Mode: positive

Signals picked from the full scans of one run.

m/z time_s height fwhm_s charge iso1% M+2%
317.210 859 2.3e1 3 - - -
653.789 859 2.0e1 6 - - -
356.293 859 2.8e1 8 - - -
264.244 859 2.7e1 4 - - -
407.280 859 2.3e1 4 - - -
333.149 859 1.9e1 5 - - -
597.395 860 3.4e1 6 - - -
186.980 860 3.4e1 6 - - -
893.452 860 2.7e1 6 - - -
142.996 860 2.3e1 5 - - -
261.223 860 1.8e1 3 - - -
582.401 860 1.7e1 6 - - -
223.989 861 4.4e1 4 - - -
450.202 861 2.3e1 5 - - -
454.435 861 1.8e1 3 - - -
490.450 861 1.7e1 8 - - -
270.601 861 3.1e1 4 - - -
502.229 861 1.9e1 4 - - -
427.249 862 1.9e1 5 - - -
443.334 862 3.3e1 3 - - -
480.454 862 2.6e1 3 - - -
580.211 862 2.2e1 4 - - -
537.198 863 8.3e1 8 - - -
449.259 863 5.7e1 5 - - -
113.967 863 1.9e1 8 - - -
542.194 863 4.2e1 6 - - -
566.566 863 1.9e1 3 - - -
467.264 864 6.9e1 8 - - -
223.993 864 5.6e1 8 - - -
1022.448 864 2.8e1 7 - - -
154.974 864 1.9e1 4 - - -
527.232 864 4.5e1 5 - - -
243.887 864 4.2e1 13 - - -
538.192 864 3.7e1 8 - - -
241.885 864 3.3e1 6 - - -
165.988 864 2.6e1 10 - - -
157.086 864 2.2e1 16 - - -
607.184 864 2.1e1 7 - - -
967.527 865 3.9e1 4 - - -
607.173 865 2.2e1 6 - - -
582.210 865 1.7e1 4 - - -
511.733 865 1.7e1 6 - - -
540.190 865 7.6e1 4 - - -
685.127 865 2.4e1 4 - - -
483.276 866 7.9e1 4 - - -
443.339 866 4.1e1 7 - - -
302.976 866 3.9e1 6 - - -
580.201 866 3.6e1 4 - - -
1024.467 866 2.7e1 11 - - -
101.071 866 2.7e1 14 - - -
245.879 866 2.3e1 4 - - -
527.240 866 5.0e1 7 - - -
639.133 866 4.4e1 5 - - -
112.516 866 3.6e1 6 - - -
502.216 866 3.4e1 7 - - -
140.952 866 1.7e1 4 - - -
290.613 867 6.3e1 16 - - -
478.440 867 1.7e1 3 - - -
542.195 867 4.6e1 4 - - -
186.981 867 3.7e1 5 - - -
182.964 868 7.7e1 13 - - -
312.263 868 6.1e1 8 - - -
1021.448 868 5.2e1 9 - - -
536.188 868 5.0e1 13 - - -
538.201 868 3.8e1 5 - - -
485.286 868 2.7e1 6 - - -
271.097 868 7.6e1 3 2 40 -
764.460 868 4.3e1 6 - - -
579.196 868 3.5e1 7 - - -
494.477 869 2.0e1 3 - - -
464.420 869 1.8e1 4 - - -
137.967 869 1.7e1 8 - - -
269.097 869 3.5e1 6 - - -
314.288 869 2.9e1 4 - - -
734.459 869 2.1e1 2 - - -
987.510 870 7.2e1 7 - - -
527.248 870 5.2e1 4 - - -
733.440 870 4.4e1 4 - - -
115.967 870 2.8e1 9 - - -
947.517 870 2.7e1 3 - - -
304.971 870 2.1e1 4 - - -
1018.469 870 1.8e1 4 - - -
966.551 870 5.5e1 22 - - -
145.955 870 2.8e1 7 - - -
138.977 870 2.2e1 9 - - -
502.730 870 2.1e1 3 - - -
948.551 870 2.0e1 12 - - -
607.187 871 2.7e1 5 - - -
564.555 871 2.4e1 6 - - -
508.491 871 2.0e1 5 - - -
223.988 872 5.8e1 10 - - -
508.275 872 4.8e1 7 - - -
639.126 872 4.7e1 6 - - -
243.885 872 4.5e1 5 - - -
511.227 872 4.1e1 8 - - -
113.014 872 2.8e1 8 - - -
548.518 872 2.1e1 5 - - -
1020.493 872 1.7e1 6 - - -
967.554 872 4.8e1 9 - - -
186.977 872 4.6e1 6 - - -
1023.474 872 4.2e1 7 - - -
731.441 872 3.4e1 4 - - -
492.455 872 2.4e1 6 - - -
144.983 872 2.2e1 11 - - -
600.181 872 1.9e1 11 - - -
601.424 872 1.7e1 9 - - -
512.233 873 3.7e1 10 - - -
723.457 873 3.3e1 5 - - -
101.073 873 2.9e1 6 - - -
506.478 873 2.8e1 10 - - -
492.468 873 2.6e1 5 - - -
502.723 873 2.3e1 3 - - -
552.545 873 1.9e1 4 - - -
1021.472 873 5.8e1 8 - - -
531.390 873 2.8e1 5 - - -
576.554 873 2.3e1 12 - - -
538.197 874 3.3e1 6 - - -
580.576 874 2.6e1 4 - - -
687.134 874 2.5e1 5 - - -
165.988 874 2.3e1 8 - - -
271.599 874 2.2e1 3 - - -
561.426 874 4.3e1 6 - - -
618.598 874 2.4e1 5 - - -
478.445 874 2.1e1 5 - - -
157.085 874 2.0e1 3 - - -
115.963 874 1.9e1 5 - - -
512.527 874 1.8e1 6 - - -
527.241 875 5.2e1 10 - - -
524.524 875 2.0e1 5 - - -
987.523 875 7.6e1 23 - - -
1023.455 875 4.9e1 10 - - -
466.439 875 3.1e1 3 - - -
494.478 875 2.6e1 4 - - -
610.633 875 1.8e1 5 - - -
271.096 876 8.3e1 12 - - -
543.194 876 3.9e1 6 - - -
480.461 876 2.7e1 6 - - -
624.177 876 1.8e1 7 - - -
749.442 876 1.7e1 3 - - -
537.194 876 7.5e1 12 - - -
186.980 876 4.4e1 4 - - -
338.346 876 2.1e1 6 - - -
142.990 876 2.1e1 5 - - -
223.988 877 5.5e1 3 - - -
989.541 877 3.5e1 5 - - -
485.294 877 3.1e1 6 - - -
1009.508 877 2.8e1 12 - - -
157.084 877 2.7e1 9 - - -
539.710 877 2.0e1 4 - - -
968.553 877 1.8e1 7 - - -
632.609 877 1.8e1 7 - - -
243.888 877 4.9e1 7 - - -
1023.472 877 4.2e1 8 - - -
580.219 877 3.8e1 10 - - -
502.227 877 3.3e1 7 - - -
536.515 877 2.5e1 7 - - -
513.221 877 2.0e1 5 - - -
468.272 877 1.8e1 6 - - -
300.971 877 1.8e1 4 - - -
158.962 877 1.8e1 4 - - -
483.280 878 7.6e1 5 - - -
312.262 878 6.0e1 8 - - -
269.096 878 5.2e1 11 - - -
291.613 878 3.2e1 17 - - -
1045.461 878 1.8e1 3 - - -
312.268 878 5.3e1 8 - - -
590.568 878 2.2e1 5 - - -
302.982 879 5.2e1 13 - - -
543.204 879 4.0e1 3 - - -
988.534 879 3.3e1 12 - - -
101.071 879 2.9e1 4 - - -
564.557 879 2.4e1 3 - - -
504.470 879 2.3e1 6 - - -
607.194 879 2.3e1 5 - - -
503.229 879 2.3e1 10 - - -
574.545 879 2.2e1 7 - - -
531.398 879 3.3e1 4 - - -
433.244 879 2.6e1 7 - - -
659.294 880 7.6e1 7 - - -
966.536 880 4.1e1 5 - - -
550.529 880 3.3e1 6 - - -
646.637 880 2.7e1 4 - - -
582.214 880 2.5e1 4 - - -
284.916 880 2.2e1 8 - - -
570.593 880 1.8e1 3 - - -
620.615 880 1.8e1 6 - - -
182.964 880 8.0e1 7 - - -
511.222 880 3.2e1 6 - - -
617.423 880 2.9e1 3 - - -
608.618 880 2.3e1 6 - - -
659.284 881 6.9e1 4 - - -
527.235 881 5.9e1 15 - - -
639.123 881 4.6e1 6 - - -
641.127 881 3.2e1 2 - - -
685.140 881 3.1e1 4 - - -
552.546 881 2.8e1 6 - - -
606.595 881 2.5e1 11 - - -
521.236 881 1.8e1 6 - - -
245.877 881 1.8e1 4 - - -
537.198 881 5.6e1 3 1 51 -
